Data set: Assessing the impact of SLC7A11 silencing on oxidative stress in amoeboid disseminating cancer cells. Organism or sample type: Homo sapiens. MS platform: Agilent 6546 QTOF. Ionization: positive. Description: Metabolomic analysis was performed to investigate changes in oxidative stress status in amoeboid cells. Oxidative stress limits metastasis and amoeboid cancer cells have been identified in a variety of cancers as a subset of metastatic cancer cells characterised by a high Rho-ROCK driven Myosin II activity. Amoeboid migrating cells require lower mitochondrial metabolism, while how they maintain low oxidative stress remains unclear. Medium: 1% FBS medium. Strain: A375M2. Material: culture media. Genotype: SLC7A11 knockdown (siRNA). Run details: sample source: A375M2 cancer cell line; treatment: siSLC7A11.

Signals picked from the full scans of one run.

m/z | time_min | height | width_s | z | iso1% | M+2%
1053.859 | 0.12 | 1.1e4 | 5 | - | - | -
428.224 | 0.14 | 5.8e3 | 4 | - | - | -
282.903 | 0.17 | 1.3e4 | 4 | - | - | -
574.457 | 0.17 | 1.2e4 | 4 | 1 | 45 | -
122.070 | 0.17 | 1.2e4 | 3 | - | - | -
339.371 | 0.19 | 1.7e4 | 5 | - | - | -
599.362 | 0.19 | 7.2e3 | 7 | - | - | -
198.939 | 0.20 | 3.5e4 | 5 | 1 | 24 | -
140.916 | 0.20 | 2.1e4 | 16 | - | - | -
110.008 | 0.20 | 1.7e4 | 7 | - | - | -
143.996 | 0.20 | 1.6e4 | 6 | - | - | -
344.873 | 0.20 | 1.5e4 | 5 | - | - | -
128.019 | 0.20 | 1.0e4 | 9 | - | - | -
474.830 | 0.20 | 7.7e3 | 5 | - | - | -
385.168 | 0.20 | 6.8e3 | 10 | - | - | -
162.972 | 0.20 | 6.4e3 | 8 | - | - | -
100.956 | 0.22 | 7.8e3 | 13 | - | - | -
126.966 | 0.22 | 5.8e3 | 16 | - | - | -
186.006 | 0.30 | 1.0e4 | 24 | - | - | -
140.001 | 0.35 | 1.4e4 | 24 | - | - | -
627.647 | 0.35 | 8.7e3 | 19 | 1 | 50 | -
649.628 | 0.35 | 6.2e3 | 10 | - | - | -
136.930 | 0.42 | 3.0e4 | 7 | - | - | -
220.882 | 0.42 | 5.6e3 | 7 | - | - | -
124.086 | 0.44 | 7.1e3 | 29 | - | - | -
160.180 | 0.49 | 1.9e4 | 21 | 1 | 15 | -
143.153 | 0.49 | 1.3e4 | 15 | - | - | -
120.935 | 0.52 | 2.4e4 | 8 | - | - | -
204.887 | 0.55 | 1.0e4 | 12 | - | - | -
288.839 | 0.59 | 6.5e3 | 7 | - | - | -
243.897 | 0.62 | 7.9e3 | 24 | - | - | -
174.877 | 0.64 | 7.3e3 | 27 | - | - | -
101.949 | 0.65 | 2.4e4 | 10 | - | - | -
252.863 | 0.67 | 7.9e3 | 15 | - | - | -
117.930 | 0.69 | 1.8e4 | 27 | - | - | -
282.891 | 0.70 | 7.6e3 | 18 | - | - | -
298.868 | 0.74 | 2.0e4 | 22 | - | - | -
126.935 | 0.74 | 1.5e4 | 15 | - | - | -
450.808 | 0.74 | 8.6e3 | 22 | - | - | -
109.942 | 0.74 | 7.0e3 | 25 | - | - | -
233.889 | 0.74 | 6.7e3 | 16 | - | - | -
118.946 | 0.75 | 7.7e3 | 47 | - | - | -
258.880 | 0.75 | 6.4e3 | 22 | - | - | -
236.898 | 0.77 | 3.5e4 | 43 | - | - | -
116.940 | 0.79 | 3.1e4 | 54 | - | - | -
302.890 | 0.79 | 2.5e4 | 29 | - | - | -
436.819 | 0.79 | 6.3e3 | 24 | - | - | -
456.824 | 0.80 | 6.8e3 | 24 | - | - | -
414.838 | 0.82 | 2.7e4 | 30 | - | - | -
226.896 | 0.82 | 9.3e3 | 29 | - | - | -
218.888 | 0.82 | 7.6e3 | 43 | - | - | -
510.824 | 0.82 | 6.9e3 | 32 | - | - | -
200.937 | 0.85 | 6.6e3 | 42 | - | - | -
420.854 | 0.87 | 1.1e4 | 30 | - | - | -
218.909 | 0.87 | 9.8e3 | 32 | - | - | -
396.883 | 0.87 | 5.9e3 | 16 | - | - | -
396.827 | 0.89 | 9.8e3 | 22 | - | - | -
314.877 | 0.89 | 9.3e3 | 24 | - | - | -
274.895 | 0.91 | 6.1e3 | 28 | - | - | -
200.928 | 0.92 | 2.9e4 | 27 | - | - | -
207.922 | 0.92 | 1.4e4 | 25 | - | - | -
596.815 | 0.92 | 5.9e3 | 33 | - | - | -
198.917 | 0.94 | 1.5e4 | 23 | - | - | -
228.922 | 0.94 | 1.3e4 | 27 | - | - | -
626.768 | 0.94 | 5.8e3 | 41 | - | - | -
612.781 | 0.96 | 7.9e3 | 28 | - | - | -
306.888 | 0.97 | 6.7e3 | 21 | - | - | -
402.858 | 0.97 | 6.1e3 | 14 | - | - | -
398.872 | 0.99 | 2.7e4 | 28 | - | - | -
590.801 | 0.99 | 1.7e4 | 29 | - | - | -
358.880 | 0.99 | 9.6e3 | 24 | - | - | -
766.763 | 0.99 | 7.8e3 | 40 | - | - | -
380.865 | 0.99 | 5.7e3 | 32 | - | - | -
278.905 | 1.01 | 1.3e4 | 33 | - | - | -
152.907 | 1.01 | 5.8e3 | 26 | - | - | -
788.740 | 1.01 | 5.7e3 | 32 | - | - | -
574.833 | 1.02 | 9.2e3 | 41 | - | - | -
218.948 | 1.04 | 5.9e3 | 9 | - | - | -
214.926 | 1.06 | 1.8e4 | 33 | - | - | -
443.791 | 1.09 | 9.2e3 | 37 | - | - | -
434.842 | 1.12 | 1.2e4 | 41 | - | - | -
202.923 | 1.17 | 1.3e4 | 38 | - | - | -
427.825 | 1.19 | 1.1e4 | 40 | - | - | -
298.869 | 1.21 | 7.5e3 | 12 | - | - | -
604.789 | 1.22 | 1.3e4 | 36 | - | - | -
239.965 | 1.22 | 1.0e4 | 48 | - | - | -
632.786 | 1.22 | 5.7e3 | 35 | - | - | -
394.850 | 1.24 | 6.7e3 | 27 | - | - | -
412.860 | 1.27 | 3.7e4 | 42 | - | - | -
428.826 | 1.27 | 2.6e4 | 45 | - | - | -
196.915 | 1.27 | 1.5e4 | 41 | - | - | -
610.804 | 1.27 | 1.0e4 | 34 | - | - | -
410.816 | 1.27 | 7.1e3 | 44 | - | - | -
802.740 | 1.27 | 6.2e3 | 21 | - | - | -
940.758 | 1.29 | 5.6e3 | 7 | - | - | -
795.715 | 1.31 | 6.3e3 | 32 | - | - | -
802.730 | 1.31 | 6.3e3 | 31 | - | - | -
121.050 | 1.34 | 3.5e4 | 102 | 1 | 9 | 22
418.877 | 1.34 | 8.6e3 | 37 | - | - | -
603.785 | 1.34 | 7.8e3 | 27 | - | - | -
786.766 | 1.34 | 7.7e3 | 30 | - | - | -
619.754 | 1.34 | 7.4e3 | 39 | - | - | -
594.839 | 1.36 | 8.4e3 | 21 | - | - | -
419.084 | 1.37 | 5.6e3 | 38 | - | - | -
922.004 | 1.39 | 2.4e4 | 101 | - | - | -
252.142 | 1.39 | 1.4e4 | 105 | - | - | -
603.787 | 1.39 | 6.9e3 | 20 | - | - | -
405.844 | 1.41 | 1.6e4 | 60 | - | - | -
214.926 | 1.44 | 1.3e4 | 17 | - | - | -
128.070 | 1.44 | 6.1e3 | 88 | - | - | -
923.006 | 1.46 | 5.9e3 | 102 | - | - | -
126.054 | 1.47 | 1.1e4 | 95 | - | - | -
552.855 | 1.49 | 2.0e4 | 107 | - | - | -
581.807 | 1.51 | 2.0e4 | 38 | - | - | -
779.749 | 1.51 | 5.9e3 | 29 | - | - | -
1131.673 | 1.52 | 5.7e3 | 34 | - | - | -
728.817 | 1.54 | 8.5e3 | 50 | - | - | -
933.729 | 1.54 | 6.8e3 | 16 | - | - | -
1270.693 | 1.56 | 1.0e4 | 34 | - | - | -
1138.707 | 1.56 | 5.8e3 | 18 | - | - | -
1430.689 | 1.57 | 7.9e3 | 30 | - | - | -
726.838 | 1.59 | 3.5e4 | 46 | 1 | 10 | -
880.821 | 1.59 | 8.5e3 | 31 | - | - | -
1254.728 | 1.61 | 1.5e4 | 30 | 1 | 16 | -
757.769 | 1.61 | 8.0e3 | 32 | - | - | -
1109.695 | 1.61 | 7.1e3 | 23 | 1 | 35 | -
1078.764 | 1.62 | 2.0e4 | 37 | 1 | 18 | 19
1056.784 | 1.62 | 7.2e3 | 26 | - | - | -
528.896 | 1.64 | 2.1e4 | 35 | - | - | -
1080.740 | 1.64 | 8.1e3 | 17 | - | - | -
1308.654 | 1.64 | 5.6e3 | 21 | - | - | -
902.800 | 1.66 | 2.5e4 | 43 | - | - | -
704.858 | 1.66 | 1.0e4 | 35 | - | - | -
376.917 | 1.66 | 5.7e3 | 59 | - | - | -
918.768 | 1.67 | 2.6e4 | 49 | - | - | -
1292.673 | 1.67 | 1.8e4 | 50 | - | - | -
1094.731 | 1.69 | 2.2e4 | 40 | 1 | 15 | -
1452.669 | 1.69 | 9.0e3 | 39 | 1 | 22 | -
551.868 | 1.69 | 6.2e3 | 69 | - | - | -
353.936 | 1.71 | 5.7e3 | 26 | - | - | -
178.974 | 1.74 | 1.1e4 | 45 | - | - | -
1468.636 | 1.74 | 1.0e4 | 43 | - | - | -
211.143 | 1.74 | 7.8e3 | 101 | - | - | -
1080.745 | 1.74 | 7.2e3 | 29 | 1 | 18 | -
1100.744 | 1.76 | 2.0e4 | 54 | 1 | 17 | -
159.963 | 1.76 | 1.2e4 | 42 | - | - | -
904.781 | 1.76 | 7.6e3 | 49 | - | - | -
1314.653 | 1.77 | 8.3e3 | 31 | 1 | 24 | -
1276.707 | 1.79 | 1.8e4 | 38 | 1 | 16 | -
177.974 | 1.79 | 1.1e4 | 45 | - | - | -
180.940 | 1.81 | 5.9e3 | 86 | - | - | -
742.805 | 1.82 | 4.1e4 | 61 | 1 | 9 | -
110.939 | 1.86 | 9.8e3 | 44 | - | - | -
1116.710 | 1.89 | 2.4e4 | 63 | - | - | -
924.782 | 1.91 | 2.0e4 | 67 | 1 | 15 | 17
1484.605 | 1.91 | 5.8e3 | 27 | - | - | -
112.954 | 1.96 | 6.0e3 | 50 | - | - | -
1474.645 | 1.96 | 5.7e3 | 47 | - | - | -
572.858 | 1.97 | 2.6e4 | 79 | - | - | -
391.883 | 1.97 | 8.1e3 | 83 | - | - | -
214.926 | 1.99 | 1.2e4 | 5 | - | - | -
160.964 | 1.99 | 9.5e3 | 52 | - | - | -
1308.639 | 1.99 | 8.3e3 | 67 | - | - | -
748.820 | 2.01 | 1.9e4 | 74 | 1 | 14 | -
1298.688 | 2.01 | 6.7e3 | 67 | - | - | -
568.846 | 2.02 | 7.7e3 | 76 | - | - | -
1330.621 | 2.02 | 6.6e3 | 14 | - | - | -
198.961 | 2.04 | 2.5e4 | 17 | - | - | -
764.785 | 2.07 | 2.8e4 | 81 | - | - | -
1490.615 | 2.07 | 7.9e3 | 62 | - | - | -
1122.725 | 2.09 | 9.3e3 | 59 | - | - | -
1132.677 | 2.11 | 1.2e4 | 78 | - | - | -
940.747 | 2.14 | 2.4e4 | 78 | - | - | -
956.715 | 2.14 | 1.5e4 | 61 | - | - | -
1314.653 | 2.14 | 1.0e4 | 27 | - | - | -
396.896 | 2.16 | 3.0e4 | 65 | - | - | -
375.904 | 2.17 | 1.2e4 | 81 | - | - | -
372.869 | 2.22 | 3.2e4 | 87 | - | - | -
356.892 | 2.22 | 1.1e4 | 84 | - | - | -
770.802 | 2.22 | 9.6e3 | 48 | - | - | -
1122.740 | 2.24 | 5.9e3 | 8 | 1 | 25 | -
406.852 | 2.26 | 2.4e4 | 57 | 1 | 9 | 18
582.814 | 2.26 | 8.0e3 | 69 | - | - | -
392.883 | 2.29 | 8.3e3 | 80 | - | - | -
1336.635 | 2.29 | 5.7e3 | 48 | - | - | -
946.764 | 2.31 | 1.0e4 | 49 | - | - | -
1330.617 | 2.32 | 6.7e3 | 38 | - | - | -
1138.691 | 2.36 | 1.2e4 | 53 | 1 | 21 | 24
110.059 | 2.39 | 6.0e3 | 88 | - | - | -
962.729 | 2.41 | 1.3e4 | 44 | 1 | 16 | -
1154.657 | 2.41 | 7.4e3 | 45 | - | - | -
1160.674 | 2.41 | 5.8e3 | 32 | - | - | -
610.820 | 2.42 | 6.4e3 | 9 | - | - | -
978.694 | 2.47 | 6.8e3 | 41 | - | - | -
218.938 | 2.49 | 9.6e3 | 41 | - | - | -
220.934 | 2.51 | 4.1e4 | 49 | - | - | -
610.805 | 2.52 | 1.5e4 | 28 | - | - | -
588.823 | 2.56 | 3.3e4 | 50 | 1 | 7 | -
394.850 | 2.56 | 7.4e3 | 40 | - | - | -
354.859 | 2.56 | 6.2e3 | 82 | - | - | -
412.860 | 2.57 | 4.1e4 | 37 | - | - | -
202.923 | 2.57 | 1.7e4 | 44 | - | - | -
246.933 | 2.57 | 7.1e3 | 35 | - | - | -
376.900 | 2.59 | 1.2e4 | 8 | - | - | -
418.878 | 2.59 | 1.2e4 | 32 | - | - | -
212.879 | 2.59 | 9.6e3 | 44 | - | - | -
176.091 | 2.61 | 2.2e4 | 11 | - | - | -
594.840 | 2.61 | 1.1e4 | 44 | - | - | -
802.732 | 2.61 | 8.5e3 | 29 | - | - | -
300.644 | 2.61 | 6.3e3 | 9 | 2 | 38 | -
425.197 | 2.62 | 2.6e4 | 21 | 1 | 20 | -
600.280 | 2.62 | 1.3e4 | 9 | - | - | -
230.889 | 2.62 | 1.3e4 | 39 | - | - | -
439.212 | 2.62 | 8.7e3 | 7 | - | - | -
984.709 | 2.62 | 6.4e3 | 30 | - | - | -
978.705 | 2.62 | 5.8e3 | 16 | - | - | -
776.243 | 2.62 | 5.7e3 | 9 | 1 | 45 | -
786.767 | 2.64 | 1.3e4 | 41 | - | - | -
918.771 | 2.64 | 5.9e3 | 4 | - | - | -
780.753 | 2.66 | 1.6e4 | 46 | - | - | -
808.749 | 2.66 | 6.7e3 | 19 | - | - | -
398.873 | 2.66 | 6.7e3 | 38 | - | - | -
604.790 | 2.67 | 2.4e4 | 30 | - | - | -
434.843 | 2.67 | 1.3e4 | 21 | - | - | -
444.798 | 2.67 | 7.9e3 | 21 | - | - | -
414.842 | 2.67 | 7.7e3 | 33 | - | - | -
994.660 | 2.67 | 6.0e3 | 18 | - | - | -
236.898 | 2.69 | 3.4e4 | 6 | - | - | -
410.816 | 2.69 | 2.5e4 | 4 | - | - | -
239.966 | 2.69 | 1.7e4 | 13 | 1 | 23 | -
394.838 | 2.69 | 1.2e4 | 7 | - | - | -
642.734 | 2.69 | 1.2e4 | 5 | - | - | -
414.847 | 2.69 | 1.2e4 | 5 | - | - | -
413.849 | 2.69 | 1.0e4 | 5 | - | - | -
420.838 | 2.69 | 9.8e3 | 5 | - | - | -
197.923 | 2.69 | 9.1e3 | 5 | - | - | -
136.930 | 2.69 | 9.1e3 | 43 | - | - | -
313.884 | 2.69 | 7.8e3 | 3 | - | - | -
200.899 | 2.69 | 7.8e3 | 7 | - | - | -
120.953 | 2.69 | 7.5e3 | 6 | - | - | -
206.928 | 2.69 | 7.3e3 | 4 | - | - | -
432.819 | 2.69 | 7.1e3 | 6 | - | - | -
321.872 | 2.69 | 6.7e3 | 5 | - | - | -
332.830 | 2.69 | 6.4e3 | 5 | - | - | -
109.942 | 2.71 | 3.6e4 | 6 | - | - | -
224.885 | 2.71 | 3.6e4 | 7 | - | - | -
216.896 | 2.71 | 2.5e4 | 5 | - | - | -
233.890 | 2.71 | 2.5e4 | 5 | - | - | -
340.845 | 2.71 | 2.4e4 | 6 | - | - | -
185.892 | 2.71 | 2.4e4 | 5 | - | - | -
332.856 | 2.71 | 2.3e4 | 12 | 2 | 25 | -
225.901 | 2.71 | 2.0e4 | 5 | - | - | -
102.942 | 2.71 | 1.8e4 | 10 | 1 | 14 | 15
450.808 | 2.71 | 1.0e4 | 7 | - | - | -
407.186 | 2.71 | 9.5e3 | 21 | - | - | -
218.888 | 2.71 | 8.8e3 | 8 | - | - | -
439.811 | 2.71 | 8.6e3 | 4 | - | - | -
122.913 | 2.71 | 7.6e3 | 7 | - | - | -
226.898 | 2.71 | 7.3e3 | 5 | - | - | -
217.913 | 2.71 | 7.2e3 | 8 | - | - | -
323.850 | 2.71 | 7.1e3 | 4 | - | - | -
208.907 | 2.71 | 6.6e3 | 8 | - | - | -
447.798 | 2.71 | 6.5e3 | 4 | - | - | -
178.896 | 2.71 | 6.1e3 | 6 | - | - | -
304.875 | 2.71 | 6.1e3 | 5 | - | - | -
100.963 | 2.72 | 2.9e4 | 9 | 1 | 15 | 18
126.936 | 2.72 | 2.5e4 | 6 | - | - | -
466.773 | 2.72 | 1.8e4 | 9 | - | - | -
512.777 | 2.72 | 1.4e4 | 7 | - | - | -
351.830 | 2.72 | 1.4e4 | 5 | 1 | 30 | -
177.903 | 2.72 | 1.2e4 | 5 | - | - | -
458.785 | 2.72 | 1.2e4 | 6 | - | - | -
496.800 | 2.72 | 1.1e4 | 7 | - | - | -
359.818 | 2.72 | 1.1e4 | 5 | - | - | -
320.850 | 2.72 | 8.0e3 | 9 | - | - | -
243.859 | 2.72 | 7.7e3 | 7 | - | - | -
213.870 | 2.72 | 7.7e3 | 5 | - | - | -
302.891 | 2.72 | 7.5e3 | 7 | - | - | -
401.795 | 2.72 | 7.1e3 | 7 | - | - | -
123.945 | 2.72 | 6.9e3 | 5 | - | - | -
343.840 | 2.72 | 6.7e3 | 10 | 2 | 37 | -
245.874 | 2.72 | 6.0e3 | 5 | - | - | -
270.873 | 2.72 | 5.8e3 | 13 | - | - | -
145.909 | 2.74 | 2.6e4 | 8 | - | - | -
236.886 | 2.74 | 2.6e4 | 10 | - | - | -
244.875 | 2.74 | 2.3e4 | 7 | 2 | 15 | -
267.877 | 2.74 | 2.2e4 | 12 | - | - | -
137.920 | 2.74 | 1.5e4 | 12 | - | - | -
168.912 | 2.74 | 1.3e4 | 9 | - | - | -
317.843 | 2.74 | 1.2e4 | 5 | - | - | -
393.806 | 2.74 | 1.1e4 | 8 | 2 | 30 | -
309.854 | 2.74 | 1.1e4 | 9 | - | - | -
302.862 | 2.74 | 9.7e3 | 7 | - | - | -
282.903 | 2.74 | 9.1e3 | 14 | - | - | -
301.865 | 2.74 | 8.6e3 | 8 | - | - | -
205.882 | 2.74 | 7.1e3 | 5 | - | - | -
280.858 | 2.74 | 6.9e3 | 10 | - | - | -
374.832 | 2.74 | 6.8e3 | 10 | - | - | -
158.882 | 2.74 | 6.2e3 | 7 | - | - | -
386.816 | 2.74 | 6.0e3 | 10 | - | - | -
154.914 | 2.74 | 5.8e3 | 9 | - | - | -
235.870 | 2.74 | 5.6e3 | 5 | - | - | -
110.008 | 2.76 | 3.4e4 | 12 | - | - | -
202.899 | 2.76 | 3.2e4 | 12 | - | - | -
382.821 | 2.76 | 2.5e4 | 12 | - | - | -
210.887 | 2.76 | 2.5e4 | 11 | - | - | -
275.866 | 2.76 | 1.9e4 | 12 | - | - | -
160.923 | 2.76 | 1.4e4 | 8 | - | - | -
263.848 | 2.76 | 1.3e4 | 8 | - | - | -
271.837 | 2.76 | 1.2e4 | 5 | - | - | -
336.815 | 2.76 | 1.1e4 | 11 | - | - | -
158.900 | 2.76 | 1.0e4 | 13 | - | - | -
328.827 | 2.76 | 9.7e3 | 9 | - | - | -
385.817 | 2.76 | 8.9e3 | 11 | 2 | 38 | -
146.926 | 2.76 | 7.9e3 | 12 | - | - | -
255.860 | 2.76 | 7.5e3 | 6 | - | - | -
268.877 | 2.76 | 6.3e3 | 11 | - | - | -
451.798 | 2.76 | 6.2e3 | 12 | - | - | -
286.851 | 2.76 | 6.0e3 | 11 | - | - | -
366.843 | 2.77 | 2.1e4 | 12 | - | - | -
203.898 | 2.77 | 6.8e3 | 10 | - | - | -
278.862 | 2.77 | 6.1e3 | 11 | - | - | -
400.831 | 2.77 | 6.1e3 | 9 | - | - | -
259.889 | 2.79 | 1.6e4 | 12 | 2 | 34 | -
320.838 | 2.79 | 1.4e4 | 12 | 1 | 35 | -
194.910 | 2.79 | 1.2e4 | 11 | 2 | 40 | -
158.927 | 2.79 | 7.5e3 | 11 | - | - | -
377.827 | 2.79 | 6.6e3 | 10 | 2 | 62 | -
435.818 | 2.79 | 6.0e3 | 10 | - | - | -
442.806 | 2.79 | 5.6e3 | 11 | 2 | 66 | -
170.927 | 2.81 | 2.9e4 | 10 | - | - | -
580.751 | 2.81 | 8.5e3 | 11 | - | - | -
330.894 | 2.81 | 6.2e3 | 10 | - | - | -
328.896 | 2.82 | 3.2e4 | 9 | - | - | -
183.963 | 2.82 | 2.6e4 | 9 | - | - | -
218.909 | 2.82 | 2.3e4 | 11 | - | - | -
324.867 | 2.82 | 1.3e4 | 14 | 2 | 42 | -
434.818 | 2.82 | 1.3e4 | 11 | - | - | -
202.932 | 2.82 | 8.7e3 | 10 | - | - | -
564.775 | 2.82 | 8.6e3 | 10 | 1 | 53 | 47
127.908 | 2.82 | 8.1e3 | 10 | - | - | -
112.006 | 2.82 | 7.7e3 | 12 | - | - | -
165.899 | 2.82 | 7.1e3 | 12 | - | - | -
254.896 | 2.82 | 6.8e3 | 14 | - | - | -
334.851 | 2.82 | 6.1e3 | 11 | - | - | -
352.898 | 2.82 | 6.0e3 | 8 | - | - | -
325.866 | 2.82 | 5.8e3 | 13 | - | - | -
694.731 | 2.82 | 5.8e3 | 12 | 1 | 49 | 51
426.898 | 2.82 | 5.7e3 | 8 | - | - | -
458.853 | 2.84 | 3.5e4 | 8 | 1 | 27 | 20
184.959 | 2.84 | 3.0e4 | 9 | 1 | 17 | -
442.876 | 2.84 | 2.4e4 | 8 | 1 | 35 | 29
110.959 | 2.84 | 1.6e4 | 9 | - | - | -
154.949 | 2.84 | 1.5e4 | 10 | 1 | 17 | -
109.962 | 2.84 | 1.3e4 | 8 | - | - | -
312.918 | 2.84 | 1.1e4 | 8 | - | - | -
572.832 | 2.84 | 1.0e4 | 8 | 1 | 38 | 48
316.878 | 2.84 | 9.4e3 | 10 | 2 | 41 | -
350.866 | 2.84 | 8.4e3 | 12 | - | - | -
260.887 | 2.84 | 7.2e3 | 11 | - | - | -
251.900 | 2.84 | 7.1e3 | 11 | - | - | -
112.922 | 2.84 | 6.3e3 | 11 | - | - | -
604.786 | 2.84 | 6.3e3 | 11 | - | - | -
548.797 | 2.84 | 6.3e3 | 8 | 1 | 57 | 54
246.118 | 2.86 | 3.5e4 | 10 | 1 | 11 | -
138.972 | 2.86 | 2.3e4 | 8 | - | - | -
474.830 | 2.86 | 2.3e4 | 9 | 1 | 12 | -
266.914 | 2.86 | 2.2e4 | 12 | 1 | 28 | 33
204.097 | 2.86 | 1.3e4 | 11 | - | - | -
588.810 | 2.86 | 1.1e4 | 8 | 1 | 32 | 29
144.909 | 2.86 | 8.0e3 | 11 | - | - | -
389.846 | 2.86 | 7.0e3 | 8 | 2 | 36 | -
414.881 | 2.86 | 6.5e3 | 8 | - | - | -
139.973 | 2.86 | 5.9e3 | 9 | - | - | -
124.939 | 2.87 | 3.4e4 | 10 | - | - | -
582.270 | 2.87 | 1.5e4 | 11 | - | - | -
397.834 | 2.87 | 8.2e3 | 9 | - | - | -
186.922 | 2.87 | 7.8e3 | 10 | - | - | -
329.897 | 2.87 | 7.3e3 | 9 | - | - | -
238.918 | 2.87 | 7.1e3 | 9 | - | - | -
556.855 | 2.87 | 6.0e3 | 6 | - | - | -
381.857 | 2.87 | 5.8e3 | 9 | - | - | -
140.969 | 2.87 | 5.8e3 | 7 | - | - | -
299.038 | 2.89 | 2.2e4 | 4 | - | - | -
600.280 | 2.89 | 2.0e4 | 8 | 1 | 29 | -
204.895 | 2.91 | 2.7e4 | 4 | - | - | -
334.853 | 2.91 | 2.1e4 | 4 | - | - | -
176.883 | 2.91 | 1.9e4 | 4 | - | - | -
350.830 | 2.91 | 1.7e4 | 4 | - | - | -
160.905 | 2.91 | 1.4e4 | 4 | - | - | -
185.059 | 2.91 | 1.4e4 | 4 | - | - | -
130.085 | 2.91 | 1.1e4 | 5 | - | - | -
464.809 | 2.91 | 9.1e3 | 3 | - | - | -
170.944 | 2.91 | 7.4e3 | 7 | - | - | -
448.831 | 2.91 | 6.3e3 | 8 | - | - | -
206.893 | 2.91 | 6.0e3 | 4 | - | - | -
480.787 | 2.91 | 5.6e3 | 8 | - | - | -
136.920 | 2.92 | 1.2e4 | 4 | - | - | -
356.847 | 2.92 | 8.6e3 | 4 | - | - | -
288.859 | 2.92 | 8.2e3 | 4 | - | - | -
